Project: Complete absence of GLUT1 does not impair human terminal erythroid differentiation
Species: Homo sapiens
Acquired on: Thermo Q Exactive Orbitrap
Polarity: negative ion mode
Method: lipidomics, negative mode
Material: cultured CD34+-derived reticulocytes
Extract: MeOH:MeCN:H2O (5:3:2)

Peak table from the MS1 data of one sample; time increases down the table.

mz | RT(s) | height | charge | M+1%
481.2961 | 135 | 4.2e4 | - | -
313.2749 | 135 | 4.0e4 | - | -
303.2331 | 135 | 3.2e4 | - | -
585.2561 | 135 | 2.2e4 | - | -
449.3276 | 135 | 2.1e4 | - | -
199.8498 | 135 | 1.8e4 | - | -
165.8363 | 135 | 1.7e4 | - | -
1177.1786 | 135 | 1.6e4 | - | -
208.1086 | 135 | 1.6e4 | - | -
893.1557 | 135 | 1.4e4 | - | -
142.0498 | 135 | 1.4e4 | - | -
421.2029 | 135 | 1.4e5 | 1 | 25
606.3416 | 135 | 1.1e5 | 1 | 31
424.1775 | 135 | 1.1e5 | 1 | 23
136.0564 | 135 | 1.0e5 | - | -
504.3092 | 135 | 8.7e4 | 1 | 31
557.3356 | 135 | 8.7e4 | - | -
429.2856 | 135 | 8.3e4 | - | -
601.3625 | 135 | 6.6e4 | - | -
285.2436 | 135 | 5.9e4 | - | -
183.0111 | 135 | 5.2e4 | - | -
355.2855 | 135 | 3.4e4 | - | -
625.3744 | 135 | 3.2e4 | - | -
439.1252 | 135 | 2.9e4 | - | -
620.3215 | 135 | 2.4e4 | - | -
135.2965 | 135 | 2.1e4 | - | -
1159.1679 | 135 | 1.7e4 | - | -
481.2112 | 135 | 1.6e4 | - | -
230.9770 | 135 | 1.4e4 | - | -
270.1460 | 135 | 1.2e4 | - | -
653.3017 | 136 | 9.4e4 | 1 | 40
445.2960 | 136 | 2.6e4 | - | -
808.4260 | 136 | 2.6e4 | - | -
863.3884 | 136 | 1.8e4 | - | -
242.0053 | 136 | 1.5e4 | - | -
281.2123 | 136 | 1.5e4 | - | -
194.8527 | 136 | 1.2e4 | - | -
587.3591 | 136 | 1.0e5 | - | -
766.4027 | 136 | 9.5e4 | 1 | 41
417.2107 | 136 | 7.9e4 | 1 | 29
703.4071 | 136 | 6.0e4 | - | -
552.2734 | 136 | 3.2e4 | - | -
319.2312 | 136 | 3.1e4 | - | -
265.1807 | 136 | 2.8e4 | - | -
431.3164 | 136 | 2.0e4 | - | -
1116.2125 | 136 | 1.6e4 | - | -
367.2314 | 137 | 5.1e4 | - | -
571.3492 | 137 | 3.3e4 | - | -
572.3358 | 137 | 2.7e4 | - | -
313.2386 | 137 | 1.6e5 | - | -
321.2199 | 137 | 4.7e4 | - | -
335.1506 | 137 | 3.8e4 | - | -
650.4038 | 137 | 2.9e4 | - | -
157.0608 | 137 | 1.5e4 | - | -
237.0914 | 137 | 1.2e4 | - | -
568.9819 | 138 | 6.0e4 | - | -
1093.6135 | 138 | 5.4e4 | 1 | 64
629.0033 | 138 | 3.7e4 | - | -
458.3490 | 138 | 3.3e4 | - | -
266.1034 | 138 | 2.9e4 | - | -
202.0288 | 138 | 2.1e4 | - | -
411.2391 | 138 | 2.1e4 | - | -
790.4158 | 138 | 1.9e4 | - | -
347.2592 | 139 | 1.5e5 | - | -
275.2016 | 139 | 9.2e4 | 1 | 22
339.2904 | 139 | 8.9e4 | - | -
629.3697 | 139 | 5.6e4 | - | -
535.3044 | 139 | 4.9e4 | 1 | 25
524.3357 | 139 | 3.7e4 | - | -
666.3633 | 139 | 3.3e4 | - | -
660.3411 | 139 | 3.2e4 | - | -
566.3464 | 139 | 2.6e4 | - | -
525.3412 | 139 | 2.5e4 | - | -
764.4335 | 139 | 2.0e4 | - | -
139.0058 | 139 | 1.4e4 | - | -
198.0765 | 139 | 1.3e4 | - | -
215.1648 | 139 | 1.3e4 | - | -
140.0817 | 139 | 1.3e4 | - | -
351.2212 | 139 | 1.0e5 | - | -
743.3804 | 139 | 4.9e4 | 1 | 44
555.3323 | 139 | 4.8e4 | - | -
311.2593 | 139 | 3.4e4 | - | -
734.3893 | 139 | 2.4e4 | - | -
236.1048 | 139 | 1.5e4 | - | -
224.1288 | 139 | 1.3e4 | - | -
213.1127 | 139 | 1.3e4 | - | -
141.0533 | 139 | 1.2e4 | - | -
1115.2133 | 139 | 1.1e4 | - | -
1279.9983 | 140 | 1.0e5 | - | -
537.3225 | 140 | 3.1e4 | - | -
720.4462 | 140 | 2.7e4 | - | -
740.4361 | 140 | 2.3e4 | - | -
237.1130 | 140 | 1.9e4 | - | -
161.0710 | 140 | 1.2e4 | - | -
352.1234 | 140 | 1.2e4 | - | -
747.4329 | 140 | 1.1e5 | 1 | 54
221.1542 | 140 | 7.2e4 | - | -
696.3741 | 140 | 5.1e4 | 1 | 39
447.3120 | 140 | 2.9e4 | - | -
710.4640 | 140 | 2.7e4 | - | -
708.4088 | 140 | 2.2e4 | - | -
353.3063 | 140 | 2.1e4 | - | -
404.2572 | 140 | 2.0e4 | - | -
712.3683 | 140 | 1.9e4 | - | -
411.3116 | 140 | 1.6e4 | - | -
457.3650 | 141 | 1.5e5 | - | -
509.3275 | 141 | 6.4e4 | - | -
661.3461 | 141 | 2.5e4 | - | -
249.1858 | 141 | 2.3e4 | - | -
444.4059 | 141 | 9.4e4 | 1 | 29
251.2015 | 141 | 6.4e4 | - | -
402.3589 | 141 | 5.0e4 | - | -
523.3426 | 141 | 2.6e4 | - | -
613.3387 | 141 | 2.1e4 | - | -
267.2330 | 141 | 1.8e4 | - | -
886.5458 | 141 | 1.5e4 | - | -
684.4098 | 142 | 1.6e5 | - | -
353.2158 | 142 | 1.5e5 | 1 | 23
540.3299 | 142 | 1.0e5 | - | -
710.3885 | 142 | 7.0e4 | 1 | 42
530.3028 | 142 | 6.8e4 | - | -
678.3635 | 142 | 6.2e4 | - | -
691.4070 | 142 | 5.6e4 | 1 | 48
729.4221 | 142 | 4.9e4 | 1 | 57
638.3681 | 142 | 4.7e4 | - | -
871.5277 | 142 | 3.7e4 | - | -
483.2995 | 142 | 3.3e4 | - | -
282.2517 | 142 | 3.3e4 | - | -
409.2359 | 142 | 2.7e4 | - | -
891.5803 | 142 | 2.0e4 | - | -
166.0975 | 142 | 1.4e4 | - | -
301.1661 | 142 | 1.4e5 | - | -
670.4037 | 142 | 9.1e4 | - | -
736.4418 | 142 | 8.6e4 | 1 | 41
732.3971 | 142 | 7.9e4 | - | -
622.3724 | 142 | 5.5e4 | - | -
439.2735 | 142 | 5.2e4 | - | -
520.3859 | 142 | 4.0e4 | - | -
513.3072 | 142 | 2.6e4 | - | -
686.3533 | 142 | 2.2e4 | - | -
720.4050 | 142 | 1.7e4 | - | -
241.1081 | 142 | 1.6e4 | - | -
179.0705 | 142 | 1.4e4 | - | -
242.0053 | 142 | 1.3e4 | - | -
729.3837 | 143 | 1.6e5 | - | -
711.4475 | 143 | 1.4e5 | 1 | 45
847.3946 | 143 | 1.0e5 | 1 | 60
652.3833 | 143 | 9.4e4 | 1 | 40
610.3364 | 143 | 8.6e4 | - | -
736.1386 | 143 | 7.4e4 | 1 | 58
627.3904 | 143 | 5.4e4 | - | -
803.4378 | 143 | 5.1e4 | 1 | 43
369.3009 | 143 | 5.0e4 | - | -
647.4167 | 143 | 4.7e4 | 1 | 46
723.3898 | 143 | 4.4e4 | - | -
381.2472 | 143 | 3.6e4 | - | -
626.3313 | 143 | 1.6e4 | - | -
132.0554 | 143 | 1.5e4 | - | -
608.3209 | 143 | 1.4e5 | 1 | 25
479.2835 | 143 | 1.1e5 | - | -
475.3207 | 143 | 1.1e5 | - | -
636.3883 | 143 | 9.5e4 | - | -
568.3259 | 143 | 6.9e4 | - | -
585.3643 | 143 | 5.8e4 | - | -
561.3201 | 143 | 3.5e4 | - | -
738.4203 | 143 | 2.2e4 | - | -
470.2611 | 143 | 1.4e4 | - | -
301.2172 | 144 | 7.5e4 | - | -
697.3568 | 144 | 6.4e4 | - | -
525.3220 | 144 | 4.8e4 | - | -
555.2879 | 144 | 3.8e4 | - | -
748.3911 | 144 | 3.2e4 | - | -
706.3932 | 144 | 2.8e4 | - | -
236.9917 | 144 | 1.5e4 | - | -
682.3943 | 145 | 1.4e5 | - | -
393.3012 | 145 | 1.4e5 | - | -
594.3418 | 145 | 1.3e5 | - | -
837.5156 | 145 | 1.0e5 | 1 | 49
404.1611 | 145 | 5.2e4 | - | -
680.3782 | 145 | 4.3e4 | - | -
327.2905 | 145 | 2.8e4 | - | -
301.1446 | 145 | 2.7e4 | - | -
392.2573 | 145 | 2.5e4 | - | -
201.8584 | 145 | 2.2e4 | - | -
185.9104 | 145 | 2.1e4 | - | -
567.2966 | 145 | 1.7e4 | - | -
216.8533 | 145 | 1.7e4 | - | -
1159.1674 | 145 | 1.5e4 | - | -
227.5584 | 145 | 1.4e5 | - | -
317.1790 | 145 | 9.2e4 | - | -
726.4565 | 145 | 9.2e4 | 1 | 59
226.8421 | 145 | 8.7e4 | - | -
656.3469 | 145 | 6.8e4 | - | -
566.3468 | 145 | 5.4e4 | - | -
433.3324 | 145 | 4.4e4 | - | -
258.9006 | 145 | 3.5e4 | - | -
221.0815 | 145 | 2.1e4 | - | -
225.1493 | 145 | 1.7e4 | - | -
257.1395 | 145 | 1.6e4 | - | -
608.3573 | 146 | 1.3e5 | 1 | 26
